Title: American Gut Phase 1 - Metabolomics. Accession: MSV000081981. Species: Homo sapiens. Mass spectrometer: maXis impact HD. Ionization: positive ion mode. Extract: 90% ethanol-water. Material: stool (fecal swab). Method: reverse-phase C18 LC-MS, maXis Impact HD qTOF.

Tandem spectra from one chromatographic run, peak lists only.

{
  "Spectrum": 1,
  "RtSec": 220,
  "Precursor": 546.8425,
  "peak_mz": [133.0848, 177.1091, 89.0572, 210.1156, 144.0757, 221.1341, 87.0420, 155.0979, 545.2837, 188.1009, 222.1409, 461.5344, 546.8382, 525.2913, 327.1910, 80.0531, 538.3304, 221.1729, 168.1020, 252.1702, 199.1252, 232.1281, 239.1544, 299.0735, 244.1533, 267.1064, 329.1917, 384.6997],
  "RelativeIntensity": [100, 84, 45, 33, 25, 25, 23, 23, 21, 20, 17, 12, 10, 10, 10, 10, 10, 9, 9, 9, 9, 9, 8, 8, 8, 8, 8, 8]
}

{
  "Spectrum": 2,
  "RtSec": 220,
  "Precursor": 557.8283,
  "peak_mz": [177.1104, 89.0585, 557.8286, 133.0853, 549.3254, 144.0747, 361.7004, 221.1373, 501.0735, 188.0975, 222.1398, 435.1830, 538.3310, 155.0960, 555.3696, 265.1618, 310.1938, 117.0904, 296.1924, 370.0656, 546.7692, 477.7758, 267.1810, 232.1264, 320.1569, 374.0305, 179.1342, 195.0875],
  "RelativeIntensity": [100, 87, 73, 64, 50, 36, 24, 22, 22, 21, 20, 20, 19, 18, 18, 17, 16, 16, 16, 16, 16, 15, 15, 14, 14, 14, 14, 14]
}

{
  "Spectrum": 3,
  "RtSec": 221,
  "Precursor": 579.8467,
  "peak_mz": [579.8441, 571.3322, 133.0836, 569.3591, 177.1093, 568.8521, 232.1293, 571.8308, 577.8736, 89.0579, 221.1293, 577.3539, 265.1641, 166.0907, 284.1385, 276.1542, 569.8593, 254.1438, 91.0727, 320.1767, 222.1505, 134.0862, 298.1693, 237.0731, 572.3383, 188.1019, 240.1181, 156.0312],
  "RelativeIntensity": [100, 85, 59, 32, 30, 30, 21, 20, 19, 18, 18, 13, 10, 9, 9, 8, 8, 7, 7, 7, 7, 7, 7, 6, 6, 6, 6, 5]
}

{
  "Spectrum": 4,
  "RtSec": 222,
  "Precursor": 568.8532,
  "peak_mz": [133.0841, 177.1100, 89.0575, 567.3035, 210.1110, 243.1482, 254.1405, 144.0727, 90.0614, 114.0536, 147.0695, 155.0970, 179.0002, 221.1224, 102.0660, 127.0377, 476.9573, 221.1535, 538.2042, 230.1541, 91.0685, 153.0158, 191.0922, 252.1661, 267.1785, 295.6751, 133.0539, 309.1291],
  "RelativeIntensity": [100, 38, 34, 24, 22, 20, 19, 16, 12, 10, 10, 10, 10, 10, 10, 9, 9, 9, 9, 8, 8, 8, 8, 8, 8, 8, 8, 8]
}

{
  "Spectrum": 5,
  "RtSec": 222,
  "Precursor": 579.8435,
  "peak_mz": [579.8466, 177.1120, 133.0856, 571.8306, 89.0599, 243.1490, 317.6984, 276.1526, 309.1791, 577.3618, 221.1365, 384.7271, 188.1012, 418.6611, 350.9438, 102.0673, 386.6946, 572.3443, 144.0740, 571.3353, 304.1473, 569.8537, 210.1253, 524.8210, 90.0619, 297.0741, 507.2682, 415.0818],
  "RelativeIntensity": [100, 71, 61, 46, 46, 40, 37, 35, 32, 32, 28, 26, 23, 23, 22, 21, 21, 21, 21, 20, 20, 20, 19, 19, 18, 18, 18, 17]
}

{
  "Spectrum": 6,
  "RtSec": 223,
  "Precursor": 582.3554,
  "peak_mz": [177.1117, 133.0831, 89.0577, 199.1258, 221.1396, 580.3602, 124.0792, 155.0976, 117.0910, 80.0508, 309.1930, 146.0906, 243.1458, 265.1639, 456.7868, 579.8431, 87.0417, 571.3153, 131.0723, 421.2315, 175.0949, 514.0435, 190.1142, 536.9977, 224.1036, 327.2152, 342.6873, 320.1848],
  "RelativeIntensity": [100, 84, 80, 46, 31, 21, 16, 15, 14, 14, 13, 13, 13, 12, 12, 12, 11, 10, 10, 10, 9, 9, 9, 9, 8, 8, 8, 8]
}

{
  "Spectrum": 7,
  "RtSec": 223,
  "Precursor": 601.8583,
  "peak_mz": [133.0848, 89.0578, 601.8624, 276.1548, 593.8402, 593.3463, 221.1337, 599.8784, 591.3644, 177.1143, 254.1482, 178.1169, 188.1065, 505.2946, 232.1289, 298.1691, 594.3547, 283.1682, 537.1149, 461.2723, 593.2678, 568.2993, 571.3216, 199.1146, 552.8124, 90.0630, 155.0604, 530.3318],
  "RelativeIntensity": [100, 94, 88, 48, 44, 36, 27, 27, 24, 24, 21, 21, 20, 20, 19, 19, 19, 17, 16, 15, 14, 14, 14, 14, 14, 13, 13, 13]
}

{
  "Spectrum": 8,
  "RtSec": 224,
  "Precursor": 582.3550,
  "peak_mz": [89.0579, 133.0845, 177.1116, 221.1355, 243.1497, 102.0689, 155.0996, 571.8474, 80.0530, 199.1236, 265.1632, 117.0904, 175.0940, 309.2021, 288.1678, 226.1130, 441.7833, 572.3474, 111.0677, 131.0737, 571.3461, 287.1691, 579.3036, 103.0426, 245.0040, 451.1342, 570.8049, 572.8270],
  "RelativeIntensity": [100, 93, 79, 61, 26, 26, 21, 18, 15, 15, 14, 13, 11, 10, 10, 9, 9, 9, 9, 9, 9, 8, 8, 8, 8, 8, 8, 7]
}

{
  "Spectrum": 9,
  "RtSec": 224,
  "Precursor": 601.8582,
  "peak_mz": [89.0583, 601.8582, 133.0845, 177.1141, 593.3488, 199.1224, 593.8533, 599.8838, 254.1423, 235.0557, 276.1552, 524.6445, 188.1026, 209.1281, 124.0803, 527.3181, 557.0604, 582.8458, 221.1420, 232.1062, 591.8773, 144.0744, 160.1037, 239.1454, 341.1905, 442.7116, 283.1414, 283.1690],
  "RelativeIntensity": [100, 95, 81, 72, 57, 45, 41, 40, 31, 26, 24, 24, 22, 22, 21, 21, 21, 21, 20, 19, 19, 18, 18, 18, 18, 18, 17, 17]
}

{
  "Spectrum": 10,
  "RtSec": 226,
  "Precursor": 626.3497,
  "peak_mz": [623.0317, 624.0337, 626.3503, 245.9352, 541.0070, 622.0284, 89.0570, 133.0858, 478.9929, 247.9300, 477.9869, 289.9408, 287.9409, 559.0121, 290.9283, 394.9678, 393.9704, 416.9720, 275.9311, 623.8613, 331.9498, 288.9428, 415.9755, 177.1124, 542.0098, 210.9157, 221.1436, 455.9713],
  "RelativeIntensity": [100, 32, 15, 7, 7, 7, 5, 5, 4, 4, 4, 4, 4, 4, 3, 3, 3, 3, 3, 3, 3, 2, 2, 2, 2, 2, 2, 2]
}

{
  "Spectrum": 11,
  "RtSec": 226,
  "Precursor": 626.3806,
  "peak_mz": [623.0303, 624.0356, 133.0831, 89.0585, 177.1096, 541.0055, 622.0192, 623.8716, 221.1355, 265.1633, 199.1218, 478.9916, 394.9702, 477.9877, 622.9332, 87.0416, 245.9351, 615.3643, 477.0016, 285.9481, 289.9326, 124.0801, 288.9267, 290.9214, 475.9878, 246.9166, 392.9844, 102.0659],
  "RelativeIntensity": [100, 36, 11, 8, 7, 7, 6, 5, 5, 4, 4, 3, 3, 3, 3, 3, 3, 3, 3, 2, 2, 2, 2, 2, 2, 2, 2, 2]
}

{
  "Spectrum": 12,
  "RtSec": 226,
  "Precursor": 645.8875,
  "peak_mz": [645.8824, 177.1096, 89.0578, 644.0081, 643.4052, 634.8922, 133.0851, 339.7145, 637.3724, 87.0461, 635.3928, 643.9125, 496.2780, 265.1515, 562.2838, 219.1318, 522.2346, 463.2472, 613.5267, 91.0643, 295.6931, 327.2014, 612.8945, 254.1395, 599.9029, 644.3105, 195.1143, 247.1200],
  "RelativeIntensity": [100, 60, 53, 45, 43, 37, 36, 27, 23, 19, 18, 17, 16, 16, 16, 15, 15, 14, 14, 14, 13, 13, 13, 12, 12, 12, 12, 12]
}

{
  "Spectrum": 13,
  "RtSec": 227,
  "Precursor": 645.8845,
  "peak_mz": [645.8826, 644.0111, 643.4131, 177.1091, 133.0813, 637.3578, 89.0579, 637.8720, 643.9085, 634.8826, 232.1304, 635.4401, 210.1149, 166.0730, 635.8987, 239.0917, 229.1182, 605.2746, 596.7681, 370.7323, 178.1213, 457.1121, 91.0738, 239.1487, 496.7879, 549.8392, 558.6638, 276.1472],
  "RelativeIntensity": [100, 52, 43, 42, 38, 36, 36, 35, 33, 31, 17, 15, 13, 12, 12, 12, 11, 10, 10, 10, 10, 10, 9, 8, 8, 8, 8, 8]
}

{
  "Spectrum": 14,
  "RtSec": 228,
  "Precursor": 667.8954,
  "peak_mz": [89.0581, 667.9013, 659.3929, 177.1092, 659.8843, 665.4366, 133.0842, 656.8957, 166.0878, 657.8979, 611.3180, 665.4137, 477.4967, 660.3923, 657.4130, 207.0876, 657.4860, 218.0899, 289.0820, 646.9156, 133.0625, 295.6879, 232.1299, 426.9073, 666.3586, 341.6718, 305.1595, 366.9221],
  "RelativeIntensity": [100, 89, 56, 55, 41, 38, 36, 36, 36, 35, 32, 31, 30, 30, 26, 23, 22, 21, 21, 21, 20, 20, 19, 18, 18, 18, 17, 17]
}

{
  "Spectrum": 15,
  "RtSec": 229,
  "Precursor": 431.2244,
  "peak_mz": [431.2245, 133.0830, 89.0566, 305.1962, 90.0605, 199.1213, 408.7729, 210.1200, 386.2045, 420.7200, 383.1867, 80.0527, 166.0585, 193.9777, 117.9956, 177.0788, 190.9551, 239.0711, 311.1945, 321.0684, 364.9136, 379.0247, 426.9961, 247.0542, 249.1645, 269.9241, 294.1127],
  "RelativeIntensity": [100, 13, 12, 6, 5, 5, 4, 4, 4, 4, 4, 4, 4, 4, 4, 4, 4, 3, 3, 3, 3, 3, 3, 3, 3, 3, 3]
}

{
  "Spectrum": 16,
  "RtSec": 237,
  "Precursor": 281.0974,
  "peak_mz": [281.0987, 221.0732, 221.1669, 108.9883, 263.1763, 138.0579, 200.9466, 83.0048, 175.0366, 254.0348, 279.0804, 203.9657, 222.0807, 219.0744, 181.0250, 207.1008],
  "RelativeIntensity": [100, 17, 10, 9, 8, 8, 7, 7, 6, 6, 6, 5, 5, 5, 5, 5]
}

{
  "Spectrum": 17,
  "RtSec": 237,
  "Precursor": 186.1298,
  "peak_mz": [163.1138, 145.1056, 127.0893, 181.1227, 79.0176, 163.0911, 117.0756, 163.9411, 143.9931, 75.0265, 107.0563, 83.0829, 128.9466, 76.9985, 137.9626],
  "RelativeIntensity": [100, 27, 17, 15, 7, 7, 6, 6, 6, 5, 5, 4, 4, 4, 4]
}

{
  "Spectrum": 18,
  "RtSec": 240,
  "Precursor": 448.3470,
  "peak_mz": [430.3300, 428.3161, 431.3381, 128.0687, 448.3462, 429.3179, 432.3410, 273.2155, 161.1301, 429.8467, 446.3294, 147.1133, 267.1185, 428.4604, 100.0731, 446.2423],
  "RelativeIntensity": [100, 29, 24, 8, 5, 5, 5, 4, 4, 3, 3, 2, 2, 2, 2, 2]
}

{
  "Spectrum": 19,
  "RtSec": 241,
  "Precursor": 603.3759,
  "peak_mz": [215.1265, 603.3796, 133.0856, 216.1298, 585.3526, 259.1518, 303.1771, 241.1384, 567.3276, 188.0791, 87.0445, 315.1257, 233.9678, 357.0642, 519.2047, 584.6584, 272.1610, 309.1890, 568.3302, 483.1373, 167.9343, 209.1049, 320.1588, 499.0657, 340.7608, 197.1521, 511.2908, 557.1004],
  "RelativeIntensity": [100, 27, 26, 22, 21, 17, 16, 13, 13, 10, 8, 7, 7, 7, 7, 7, 7, 7, 7, 6, 6, 6, 6, 6, 6, 6, 6, 6]
}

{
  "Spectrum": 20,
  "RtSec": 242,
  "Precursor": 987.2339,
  "peak_mz": [505.1096, 506.1117, 483.1271, 507.1122, 276.1700, 484.1290, 149.0955, 744.6637, 779.0701, 137.0564, 485.1273, 887.0212, 124.0768, 898.4946, 131.0446, 195.0784, 164.0673, 543.3065, 591.1351, 193.1176, 883.8083, 227.1239, 249.1608, 466.1177, 555.3251, 964.7548, 152.0682, 669.3307],
  "RelativeIntensity": [100, 16, 12, 6, 6, 6, 5, 5, 5, 5, 5, 5, 5, 5, 4, 4, 4, 4, 4, 4, 4, 4, 4, 4, 3, 3, 3, 3]
}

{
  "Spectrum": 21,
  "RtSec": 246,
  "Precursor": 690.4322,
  "peak_mz": [690.4289, 215.1262, 687.3190, 177.1085, 145.0878, 622.0237, 640.9624, 168.1117, 673.4081, 237.0804, 687.1860, 197.1048, 625.4714, 529.0233, 308.0743, 621.5167, 673.2843, 493.2694, 516.4186, 522.5347, 650.5684, 500.2201, 540.0214, 131.0638, 133.0864, 216.1326, 447.1777, 465.0131],
  "RelativeIntensity": [100, 49, 15, 12, 11, 10, 10, 9, 9, 9, 9, 8, 8, 8, 7, 7, 7, 7, 7, 7, 7, 7, 6, 6, 6, 6, 6, 6]
}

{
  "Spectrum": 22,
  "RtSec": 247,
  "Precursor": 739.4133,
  "peak_mz": [739.4103, 736.4682, 592.3722, 215.1240, 305.1923, 695.7196, 735.4601, 611.5256, 199.1264, 537.1163, 216.1329, 345.1396, 395.1897, 89.0597, 311.1324, 518.9564, 147.1192, 213.1165, 447.9210, 595.0918, 171.1034, 196.1119, 438.1555, 709.5944, 155.0854, 371.0028, 659.1234, 673.3220],
  "RelativeIntensity": [100, 7, 5, 5, 5, 5, 5, 5, 4, 4, 4, 4, 4, 4, 4, 4, 4, 4, 4, 4, 4, 4, 4, 4, 3, 3, 3, 3]
}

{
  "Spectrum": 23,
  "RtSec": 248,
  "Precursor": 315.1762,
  "peak_mz": [315.1738, 313.2403, 93.0709, 263.9758, 279.2449, 280.9893, 97.0577, 264.9605, 313.1137, 133.0617, 291.0470, 102.9706, 137.0644, 277.1493, 134.0670, 151.0723, 207.1688, 299.2092, 313.1824, 282.1102, 292.0663],
  "RelativeIntensity": [100, 13, 11, 10, 10, 9, 8, 7, 7, 6, 6, 6, 5, 5, 5, 5, 5, 5, 5, 5, 5]
}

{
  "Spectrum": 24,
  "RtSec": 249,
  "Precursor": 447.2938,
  "peak_mz": [428.3130, 447.2924, 430.3239, 429.3145, 128.0677, 431.3393, 161.1354, 271.2001, 289.0939, 410.3115, 165.1115, 334.1726, 191.1135, 445.2794, 158.1136, 432.3534, 168.0860, 119.0365, 185.0183, 427.2453, 428.2501, 256.2025, 120.0808, 242.0325, 252.1249, 279.2098, 382.3066, 252.9045],
  "RelativeIntensity": [100, 58, 41, 29, 13, 12, 6, 6, 6, 5, 5, 5, 5, 5, 5, 4, 4, 4, 4, 4, 4, 4, 4, 4, 4, 4, 4, 3]
}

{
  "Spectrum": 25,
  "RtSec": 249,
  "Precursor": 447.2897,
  "peak_mz": [447.2906, 430.3362, 428.3110, 429.3182, 431.3298, 128.0652, 430.2776, 397.0381, 165.0971, 162.1295, 281.0736, 445.0778, 161.1302, 223.0605, 362.9760, 188.9103, 253.2037, 120.0951, 131.0831, 357.4042, 241.1624, 385.2260, 445.2177, 296.7617, 341.0167, 140.1061, 189.0910, 145.0954],
  "RelativeIntensity": [100, 63, 59, 25, 14, 12, 6, 5, 4, 4, 4, 4, 4, 4, 4, 3, 3, 3, 3, 3, 3, 3, 3, 3, 3, 3, 3, 3]
}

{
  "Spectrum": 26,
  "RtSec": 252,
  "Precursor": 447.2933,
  "peak_mz": [447.2917, 428.3145, 429.3188, 430.3313, 431.3322, 128.0692, 193.0455, 428.2575, 351.1958, 329.1875, 429.1090, 445.2820, 168.0913, 119.0831, 161.1289, 246.1128, 120.0796, 155.0793, 325.1206, 275.1222, 333.0120, 371.1696, 91.0509, 158.1138, 397.2744, 175.1445, 406.7173, 121.0628],
  "RelativeIntensity": [100, 62, 16, 15, 5, 3, 3, 2, 2, 2, 2, 2, 2, 2, 2, 2, 2, 2, 2, 1, 1, 1, 1, 1, 1, 1, 1, 1]
}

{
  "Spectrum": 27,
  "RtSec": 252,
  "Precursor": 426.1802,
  "peak_mz": [426.1800, 117.0896, 233.1723, 175.1298, 305.1310, 118.0918, 266.1703, 163.1106, 99.0782, 133.0646, 245.1040, 234.0770, 355.1906, 145.0991, 191.1215, 265.1440, 365.1526, 119.0867, 306.1290, 131.0665, 182.0883, 366.1712, 97.9867, 353.9458, 365.1992, 271.2013, 340.0776, 93.0698],
  "RelativeIntensity": [100, 87, 68, 38, 37, 32, 29, 28, 27, 27, 27, 24, 24, 22, 22, 22, 22, 21, 21, 20, 20, 20, 19, 19, 19, 18, 18, 17]
}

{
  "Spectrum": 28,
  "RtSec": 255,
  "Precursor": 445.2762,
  "peak_mz": [445.2770, 428.3107, 143.0192, 443.2124, 297.1592, 171.1884, 360.2549, 185.1242, 128.0167, 443.2669, 393.2453, 310.3710, 173.1011, 339.0101, 430.3306, 438.7450, 140.0322, 167.0858, 229.1214, 295.2317, 335.0945, 117.0759, 343.8971, 362.0302, 431.3417, 178.1103, 272.2011, 189.1608],
  "RelativeIntensity": [100, 49, 12, 12, 11, 11, 10, 9, 9, 9, 9, 8, 8, 8, 8, 8, 7, 7, 7, 7, 7, 7, 7, 7, 7, 7, 7, 7]
}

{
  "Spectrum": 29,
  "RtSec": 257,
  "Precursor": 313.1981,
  "peak_mz": [313.1973, 311.1476, 213.0569, 131.0722, 199.0430, 261.0869, 95.0835, 285.0982, 85.0641, 96.0465, 297.1833, 99.0406, 192.1054, 295.2249, 252.0478],
  "RelativeIntensity": [100, 23, 9, 8, 8, 8, 8, 8, 7, 7, 7, 6, 6, 5, 5]
}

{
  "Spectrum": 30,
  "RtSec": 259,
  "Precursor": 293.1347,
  "peak_mz": [293.1331, 233.1096, 254.9942, 109.0614, 155.1437, 238.0090, 154.9568, 253.0251, 151.1096, 286.8431, 158.1232, 252.8976, 275.1698, 193.0784, 226.0044, 219.0135, 276.1441, 233.0596, 271.9120, 235.0871, 239.0218, 137.1261, 215.1286, 266.9078],
  "RelativeIntensity": [100, 20, 8, 7, 7, 7, 7, 7, 6, 6, 6, 6, 6, 5, 5, 5, 5, 4, 4, 4, 4, 4, 4, 4]
}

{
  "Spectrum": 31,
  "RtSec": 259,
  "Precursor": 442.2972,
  "peak_mz": [143.1035, 144.1056, 426.2862, 425.2686, 442.2993, 440.1989, 409.0090, 132.0909, 416.1468, 390.1522, 391.1312, 109.0976, 352.1780, 115.8878, 193.0501, 221.1020, 307.9747, 197.0930, 250.8740, 297.1637, 393.1909, 428.3178, 381.1182, 381.2051, 221.9303, 303.1632, 206.9995, 221.0692],
  "RelativeIntensity": [100, 26, 22, 20, 18, 12, 10, 9, 9, 9, 9, 8, 8, 8, 8, 8, 8, 7, 7, 7, 7, 7, 7, 7, 7, 7, 7, 7]
}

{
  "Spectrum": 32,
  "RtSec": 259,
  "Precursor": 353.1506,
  "peak_mz": [353.1549, 293.1316, 151.1106, 93.0677, 152.1115, 351.1718, 107.0834, 98.0666, 351.2206, 133.0948, 266.1743, 171.0088, 328.9890, 91.0510, 109.0939, 211.1281, 264.0201, 82.9426, 124.0824, 311.1891, 311.1613, 313.0381, 164.1437, 175.1103, 77.0020, 287.1031],
  "RelativeIntensity": [100, 20, 17, 10, 9, 9, 8, 6, 6, 6, 6, 6, 6, 5, 5, 5, 5, 5, 5, 5, 4, 4, 4, 4, 4, 4]
}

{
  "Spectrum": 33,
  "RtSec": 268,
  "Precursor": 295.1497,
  "peak_mz": [295.1483, 235.1263, 95.0854, 153.1244, 135.1193, 107.0827, 236.1299, 289.3572, 251.0944, 219.1001, 106.1391, 117.0665, 179.1037, 141.0054, 213.1429, 101.0546, 279.1577, 293.1271, 218.1304, 158.1552, 278.1287, 279.1784],
  "RelativeIntensity": [100, 12, 7, 6, 5, 4, 3, 3, 3, 3, 2, 2, 2, 2, 2, 2, 2, 2, 1, 1, 1, 1]
}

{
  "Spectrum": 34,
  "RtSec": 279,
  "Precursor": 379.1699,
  "peak_mz": [379.1732, 121.0988, 319.1466, 181.1540, 92.9311, 356.1458, 159.1115, 361.1388, 79.0520, 320.1475, 170.0812, 257.1104, 242.1429, 311.9565, 377.1918, 161.1239, 179.1403, 133.0992, 84.0791, 179.0617, 205.1135, 296.9038, 357.2400, 321.1637, 355.1779, 215.1286, 259.1270, 296.9372],
  "RelativeIntensity": [100, 12, 12, 11, 9, 9, 9, 8, 8, 8, 7, 7, 6, 6, 6, 6, 6, 6, 5, 5, 5, 5, 5, 5, 5, 4, 4, 4]
}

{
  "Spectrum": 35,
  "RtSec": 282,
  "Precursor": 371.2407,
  "peak_mz": [371.2409, 237.1438, 369.2284, 369.1883, 159.1082, 177.1239, 310.9949, 247.9316, 308.0826, 118.9839, 355.2294, 83.0477, 341.2539, 133.0844, 141.0875, 177.0168, 149.0967, 248.9095, 324.2253, 329.9986, 167.9404, 325.1677, 358.6766, 229.9149, 263.9704, 121.0661, 314.1960, 125.0882],
  "RelativeIntensity": [100, 21, 20, 16, 15, 13, 12, 12, 11, 10, 9, 8, 8, 8, 8, 8, 7, 7, 7, 7, 7, 7, 7, 7, 7, 6, 6, 6]
}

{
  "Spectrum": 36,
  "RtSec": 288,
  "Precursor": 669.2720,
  "peak_mz": [669.2682, 320.9341, 472.9598, 159.1144, 459.0513, 456.2258, 604.4178, 239.1117, 506.2788, 169.1010, 549.2235, 99.9827, 551.9263, 353.2079, 658.3521, 591.3425, 195.0764, 287.1577, 275.1970, 498.6768, 640.5590, 642.7758, 225.1845, 241.0539, 611.2971, 207.1293, 333.0730, 381.1873],
  "RelativeIntensity": [100, 14, 12, 11, 11, 11, 10, 9, 9, 8, 8, 8, 8, 8, 8, 7, 7, 7, 7, 7, 7, 7, 6, 6, 6, 6, 6, 6]
}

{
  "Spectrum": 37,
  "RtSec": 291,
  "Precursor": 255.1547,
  "peak_mz": [255.1545, 239.1454, 195.1183, 149.1028, 93.0613, 139.0038, 126.0180, 131.0826, 196.1331, 136.1160, 218.1946, 219.1339, 246.1520, 177.1092, 195.0327],
  "RelativeIntensity": [100, 12, 7, 6, 5, 5, 4, 4, 4, 4, 4, 3, 3, 3, 3]
}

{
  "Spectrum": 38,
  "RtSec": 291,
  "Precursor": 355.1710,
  "peak_mz": [355.1743, 175.1001, 302.1905, 265.1773, 197.0728, 353.2147, 165.0360, 312.8450, 337.1980, 133.0614, 317.2249, 353.2636, 117.8407, 205.1595, 263.9920, 293.3338, 261.9148, 284.8766, 89.0557, 353.1541, 297.1531],
  "RelativeIntensity": [100, 17, 17, 16, 15, 15, 13, 13, 13, 11, 11, 11, 10, 10, 10, 10, 10, 10, 9, 9, 9]
}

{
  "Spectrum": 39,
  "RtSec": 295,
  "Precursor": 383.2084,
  "peak_mz": [381.1878, 321.1674, 322.1628, 261.1451, 155.0334, 109.0626, 205.1194, 117.0632, 344.8503, 137.1255, 265.1816, 143.0317, 187.1477, 218.0148, 123.0284, 87.0444, 368.3062, 203.1456, 233.0165, 257.0439, 275.0159, 340.0056, 121.0306, 287.1096, 143.0832, 228.0912, 325.2391, 341.1125],
  "RelativeIntensity": [100, 25, 15, 12, 12, 11, 11, 10, 10, 10, 10, 9, 9, 9, 9, 8, 8, 8, 7, 7, 7, 7, 7, 7, 7, 7, 7, 7]
}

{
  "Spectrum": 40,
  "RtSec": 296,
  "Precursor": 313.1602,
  "peak_mz": [313.1601, 212.0899, 181.0463, 93.0635, 284.9242, 150.1279, 94.0706, 311.2125, 109.0961, 119.0833, 151.0755, 177.1221, 271.2818, 95.0824, 237.1104, 239.1454, 149.1252, 273.2242],
  "RelativeIntensity": [100, 10, 10, 7, 6, 6, 6, 6, 5, 5, 5, 5, 5, 5, 5, 5, 4, 4]
}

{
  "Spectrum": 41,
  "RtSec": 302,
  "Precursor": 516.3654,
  "peak_mz": [171.1359, 514.3582, 497.3312, 172.1398, 89.0577, 498.3357, 133.0842, 177.1107],
  "RelativeIntensity": [100, 24, 20, 9, 5, 5, 4, 2]
}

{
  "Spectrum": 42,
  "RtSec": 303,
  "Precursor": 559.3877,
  "peak_mz": [171.1362, 541.3579, 559.3877, 172.1390, 542.3636, 133.0846, 89.0572, 177.1138],
  "RelativeIntensity": [100, 21, 16, 8, 7, 5, 4, 3]
}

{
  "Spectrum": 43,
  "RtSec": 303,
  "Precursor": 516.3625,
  "peak_mz": [171.1360, 514.3585, 497.3318, 172.1386, 498.3337, 89.0574, 133.0845, 177.1077, 303.2155],
  "RelativeIntensity": [100, 23, 21, 14, 5, 4, 4, 3, 2]
}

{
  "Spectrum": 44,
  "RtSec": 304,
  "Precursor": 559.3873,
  "peak_mz": [171.1358, 541.3585, 559.3877, 172.1399, 542.3615, 133.0842, 89.0581, 303.2133, 177.1093],
  "RelativeIntensity": [100, 25, 17, 9, 8, 5, 4, 3, 3]
}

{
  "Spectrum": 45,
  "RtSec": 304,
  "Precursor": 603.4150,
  "peak_mz": [171.1359, 585.3844, 603.4136, 172.1393, 133.0837, 586.3837, 89.0579, 177.1106],
  "RelativeIntensity": [100, 16, 14, 10, 5, 5, 5, 2]
}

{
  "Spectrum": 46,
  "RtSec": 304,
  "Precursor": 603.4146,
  "peak_mz": [171.1361, 603.4128, 585.3833, 172.1400, 586.3887, 133.0832, 89.0578, 177.1095, 303.2143, 587.3932],
  "RelativeIntensity": [100, 26, 23, 10, 8, 7, 5, 3, 2, 2]
}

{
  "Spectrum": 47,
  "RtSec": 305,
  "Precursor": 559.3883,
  "peak_mz": [171.1363, 541.3577, 172.1391, 559.3861, 133.0838, 89.0574, 542.3591, 177.1084],
  "RelativeIntensity": [100, 13, 13, 9, 8, 6, 5, 4]
}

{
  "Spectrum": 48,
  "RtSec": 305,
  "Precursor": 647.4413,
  "peak_mz": [171.1358, 647.4403, 629.4115, 172.1391, 89.0578, 133.0835, 630.4113],
  "RelativeIntensity": [100, 21, 15, 12, 7, 7, 5]
}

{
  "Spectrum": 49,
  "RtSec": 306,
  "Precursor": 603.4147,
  "peak_mz": [171.1360, 603.4157, 585.3867, 172.1396, 133.0846, 89.0581, 586.3893],
  "RelativeIntensity": [100, 15, 11, 8, 6, 5, 5]
}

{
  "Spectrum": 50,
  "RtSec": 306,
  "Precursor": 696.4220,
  "peak_mz": [696.4218, 693.4669, 551.3082, 171.1352],
  "RelativeIntensity": [100, 2, 2, 2]
}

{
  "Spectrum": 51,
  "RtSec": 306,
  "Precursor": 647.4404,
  "peak_mz": [171.1360, 647.4411, 629.4090, 172.1407, 133.0826, 89.0582, 630.4165, 177.1088],
  "RelativeIntensity": [100, 20, 14, 12, 8, 7, 5, 4]
}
